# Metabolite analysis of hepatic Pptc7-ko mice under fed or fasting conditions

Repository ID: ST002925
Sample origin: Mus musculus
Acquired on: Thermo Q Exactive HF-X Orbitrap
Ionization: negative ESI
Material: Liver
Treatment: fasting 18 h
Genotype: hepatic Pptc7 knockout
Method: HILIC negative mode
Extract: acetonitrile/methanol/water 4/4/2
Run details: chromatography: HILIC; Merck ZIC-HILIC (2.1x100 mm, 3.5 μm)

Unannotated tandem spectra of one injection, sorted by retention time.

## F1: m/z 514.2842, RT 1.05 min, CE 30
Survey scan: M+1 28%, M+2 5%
[514.2841: 100 | 513.5298: 1]

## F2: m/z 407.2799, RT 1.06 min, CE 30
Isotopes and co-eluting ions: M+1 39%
[407.2802: 100 | 254.9063: 1 | 61.9872: 1]

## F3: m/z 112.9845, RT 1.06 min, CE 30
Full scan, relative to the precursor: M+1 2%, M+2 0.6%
[68.9947: 100 | 112.9845: 8]

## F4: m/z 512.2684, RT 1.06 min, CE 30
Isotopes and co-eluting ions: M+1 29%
[512.2684: 100 | 434.8057: 1 | 412.8249: 1]

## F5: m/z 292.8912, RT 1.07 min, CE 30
[274.8809: 100 | 292.8914: 23 | 232.9244: 17]

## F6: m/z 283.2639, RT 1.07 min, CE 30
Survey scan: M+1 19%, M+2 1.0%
[283.2641: 100 | 221.1909: 1]

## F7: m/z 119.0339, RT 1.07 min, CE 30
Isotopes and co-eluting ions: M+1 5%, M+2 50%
[79.9564: 100 | 77.0386: 90 | 61.9872: 30 | 69.0207: 13 | 80.0380: 13]

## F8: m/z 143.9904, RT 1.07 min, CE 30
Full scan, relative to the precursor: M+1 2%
[61.9873: 100]

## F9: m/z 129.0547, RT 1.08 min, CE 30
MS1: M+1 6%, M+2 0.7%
[129.0548: 100 | 111.0446: 9 | 55.0389: 8 | 102.0211: 8 | 55.8927: 7 | 57.0336: 7 | 55.9088: 6]

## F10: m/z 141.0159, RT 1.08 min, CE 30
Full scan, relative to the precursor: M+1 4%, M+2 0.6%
[59.0127: 100]

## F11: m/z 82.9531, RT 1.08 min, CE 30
[82.9531: 100 | 66.9581: 4]

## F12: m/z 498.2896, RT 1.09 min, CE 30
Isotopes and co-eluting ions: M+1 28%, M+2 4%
[498.2895: 100 | 264.1581: 1 | 415.8308: 1]

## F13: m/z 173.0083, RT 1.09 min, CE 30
[154.9465: 100]

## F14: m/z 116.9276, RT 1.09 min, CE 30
[116.9275: 100 | 99.9247: 11]

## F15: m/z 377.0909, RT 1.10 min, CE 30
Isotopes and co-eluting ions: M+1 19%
[61.9872: 100 | 274.8806: 95 | 292.8913: 68 | 96.9590: 63 | 124.0064: 56 | 314.8731: 43 | 317.8695: 41 | 277.8760: 22 | 295.8879: 16 | 232.9246: 11 | 129.0545: 10 | 194.9393: 10 | 293.1789: 8 | 335.8803: 8 | 233.9240: 8 | 282.2515: 8 | 261.9061: 8 | 298.1163: 7 | 228.1465: 7 | 294.8895: 7 | 243.0174: 6 | 228.1338: 6]

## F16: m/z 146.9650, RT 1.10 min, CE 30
[61.9873: 100]

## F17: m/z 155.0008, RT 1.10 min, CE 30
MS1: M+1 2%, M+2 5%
[59.0127: 100]

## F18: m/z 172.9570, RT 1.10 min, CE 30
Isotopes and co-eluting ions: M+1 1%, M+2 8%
[154.9465: 100 | 172.9571: 14]

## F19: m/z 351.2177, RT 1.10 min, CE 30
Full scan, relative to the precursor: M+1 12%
[351.2179: 100 | 255.2327: 9 | 273.1948: 3 | 61.9873: 1 | 292.8915: 1 | 274.8805: 1 | 333.2080: 1 | 332.8442: 1 | 116.9275: 1 | 269.2488: 1]

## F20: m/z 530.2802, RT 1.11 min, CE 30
[530.2816: 100 | 122.9748: 10 | 226.8765: 7 | 488.9970: 3 | 107.0008: 3 | 406.0244: 3 | 61.9873: 3 | 134.1049: 3 | 209.0658: 3]

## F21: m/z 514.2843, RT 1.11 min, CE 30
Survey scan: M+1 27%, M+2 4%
[514.2844: 100 | 513.5330: 1]

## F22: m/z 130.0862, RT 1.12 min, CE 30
[85.0648: 100 | 130.0864: 89 | 61.9873: 12 | 71.9970: 9 | 89.8964: 8]

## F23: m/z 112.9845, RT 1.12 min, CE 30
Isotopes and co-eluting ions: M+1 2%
[68.9946: 100 | 112.9845: 7]

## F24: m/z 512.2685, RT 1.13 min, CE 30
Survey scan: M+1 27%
[512.2686: 100]

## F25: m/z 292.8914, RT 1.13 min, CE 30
[274.8808: 100 | 292.8913: 24 | 232.9243: 16]

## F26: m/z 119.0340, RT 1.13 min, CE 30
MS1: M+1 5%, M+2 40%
[79.9563: 100 | 77.0385: 47 | 61.9872: 18 | 81.9521: 10 | 79.0802: 10]

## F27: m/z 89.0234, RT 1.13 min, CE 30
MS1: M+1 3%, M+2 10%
[89.0234: 100 | 71.0127: 1 | 87.0077: 1 | 51.0175: 1 | 54.9743: 1 | 85.9388: 1 | 70.9832: 1 | 62.0025: 1]

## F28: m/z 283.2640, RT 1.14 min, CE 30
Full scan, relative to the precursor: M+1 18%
[283.2642: 100 | 283.1104: 3 | 283.1548: 1]

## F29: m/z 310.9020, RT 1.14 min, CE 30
[274.8809: 100 | 292.8915: 57 | 61.9872: 5]

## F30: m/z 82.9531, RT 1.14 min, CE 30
[82.9531: 100 | 66.9581: 4]

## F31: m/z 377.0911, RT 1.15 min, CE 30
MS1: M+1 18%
[61.9872: 100 | 96.9590: 82 | 274.8807: 64 | 292.8913: 61 | 314.8735: 61 | 124.0062: 61 | 317.8696: 57 | 277.8764: 44 | 129.0546: 36 | 295.8875: 29 | 282.2527: 15 | 293.1788: 15 | 298.1172: 13 | 316.8710: 10 | 194.9393: 9 | 360.1484: 8 | 335.8804: 8 | 296.8615: 8 | 372.8642: 7 | 233.9244: 6 | 227.0740: 6 | 228.1494: 6]

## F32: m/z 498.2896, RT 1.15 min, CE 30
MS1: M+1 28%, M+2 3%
[498.2895: 100]

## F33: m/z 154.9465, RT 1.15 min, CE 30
[59.0127: 100 | 154.9465: 37]

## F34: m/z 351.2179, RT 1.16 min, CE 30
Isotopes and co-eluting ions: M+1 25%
[351.2178: 100 | 255.2328: 12 | 273.1948: 3 | 274.8814: 1 | 332.8439: 1 | 292.8907: 1 | 61.9872: 1 | 333.2076: 1 | 269.2491: 1 | 269.2126: 1 | 314.8742: 1]

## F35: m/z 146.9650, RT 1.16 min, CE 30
[61.9873: 100]

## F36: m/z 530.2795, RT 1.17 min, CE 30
[530.2798: 100 | 122.9748: 15 | 226.8729: 6 | 281.2485: 5 | 134.0461: 5 | 226.8848: 5 | 390.2442: 4 | 90.0826: 3 | 292.3228: 3 | 359.7316: 3 | 352.9019: 3 | 251.1295: 3 | 61.9873: 3]

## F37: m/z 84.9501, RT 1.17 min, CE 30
[84.9501: 100 | 68.9552: 3]

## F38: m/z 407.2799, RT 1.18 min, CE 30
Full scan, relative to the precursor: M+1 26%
[407.2802: 100 | 254.9059: 1 | 389.2545: 1 | 325.1838: 1 | 59.0127: 1]

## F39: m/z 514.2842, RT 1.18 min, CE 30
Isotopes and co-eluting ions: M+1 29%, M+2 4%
[514.2845: 100 | 513.5291: 1]

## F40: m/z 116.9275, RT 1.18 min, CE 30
[116.9276: 100 | 99.9248: 11 | 71.0492: 1]

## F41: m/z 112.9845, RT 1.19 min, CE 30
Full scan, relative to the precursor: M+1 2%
[68.9947: 100 | 112.9846: 8]

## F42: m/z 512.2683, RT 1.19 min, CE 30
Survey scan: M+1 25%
[512.2687: 100]

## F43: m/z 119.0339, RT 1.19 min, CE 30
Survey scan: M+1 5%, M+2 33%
[79.9563: 100 | 59.0128: 31 | 61.9872: 25 | 79.0816: 11]

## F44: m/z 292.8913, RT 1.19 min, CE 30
[274.8809: 100 | 292.8914: 25 | 232.9244: 16]

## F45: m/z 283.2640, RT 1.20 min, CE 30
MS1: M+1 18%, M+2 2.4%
[283.2642: 100 | 283.1105: 2]

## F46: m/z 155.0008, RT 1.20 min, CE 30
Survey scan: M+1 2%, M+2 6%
[59.0127: 100]

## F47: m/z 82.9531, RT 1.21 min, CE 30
[82.9531: 100 | 66.9581: 4]

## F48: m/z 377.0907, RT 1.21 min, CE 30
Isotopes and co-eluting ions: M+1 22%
[61.9872: 100 | 274.8808: 82 | 292.8912: 65 | 314.8733: 56 | 96.9591: 54 | 317.8696: 39 | 124.0064: 28 | 277.8756: 26 | 295.8869: 23 | 293.1787: 11 | 194.9390: 10 | 282.2519: 10 | 129.0548: 9 | 298.1167: 9 | 261.9056: 8 | 233.9234: 7 | 316.8704: 7 | 335.8792: 6 | 360.1456: 5 | 126.0547: 4 | 232.9244: 4 | 359.8599: 4]

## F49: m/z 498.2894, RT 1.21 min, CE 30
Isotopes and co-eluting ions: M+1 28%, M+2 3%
[498.2892: 100]

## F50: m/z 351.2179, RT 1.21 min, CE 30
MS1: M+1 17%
[351.2175: 100 | 255.2326: 15 | 273.1945: 4 | 274.8803: 2 | 332.8441: 2 | 292.8911: 2 | 269.2482: 1 | 333.2067: 1 | 308.8524: 1 | 269.2120: 1 | 116.9274: 1 | 61.9872: 1 | 59.0127: 1 | 314.8731: 1]

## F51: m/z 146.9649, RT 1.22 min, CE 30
[61.9873: 100]

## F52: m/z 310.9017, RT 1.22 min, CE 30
[274.8810: 100 | 292.8915: 55 | 61.9873: 6]

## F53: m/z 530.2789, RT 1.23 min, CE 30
[530.2802: 100 | 122.9749: 6 | 64.0617: 3 | 382.1009: 3 | 106.9040: 3 | 463.7940: 3 | 66.0913: 3 | 61.9871: 3 | 192.1921: 3 | 201.7644: 3 | 238.2903: 3 | 86.8914: 2]

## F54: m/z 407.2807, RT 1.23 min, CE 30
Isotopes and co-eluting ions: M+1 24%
[407.2803: 100 | 61.9872: 1 | 59.0128: 1]

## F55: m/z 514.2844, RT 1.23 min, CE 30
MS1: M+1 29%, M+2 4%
[514.2843: 100 | 513.5311: 1]

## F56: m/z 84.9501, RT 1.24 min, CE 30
[84.9501: 100 | 68.9551: 3]

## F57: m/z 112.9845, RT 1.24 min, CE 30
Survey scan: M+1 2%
[68.9946: 100 | 112.9845: 7 | 97.9293: 6]

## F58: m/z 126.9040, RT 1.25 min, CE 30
[126.9041: 100 | 126.9946: 1 | 126.8780: 1]

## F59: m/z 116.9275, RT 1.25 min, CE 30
[116.9276: 100 | 99.9248: 10 | 71.0492: 2]

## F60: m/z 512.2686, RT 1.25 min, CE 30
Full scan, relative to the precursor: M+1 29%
[512.2687: 100 | 511.5107: 1]

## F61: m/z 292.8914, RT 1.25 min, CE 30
[274.8808: 100 | 292.8914: 24 | 232.9244: 17]

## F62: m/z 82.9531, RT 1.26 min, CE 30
[82.9531: 100 | 66.9582: 4]

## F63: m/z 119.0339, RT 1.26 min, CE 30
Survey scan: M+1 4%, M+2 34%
[79.9563: 100 | 61.9872: 23 | 77.0386: 23 | 93.0336: 18]
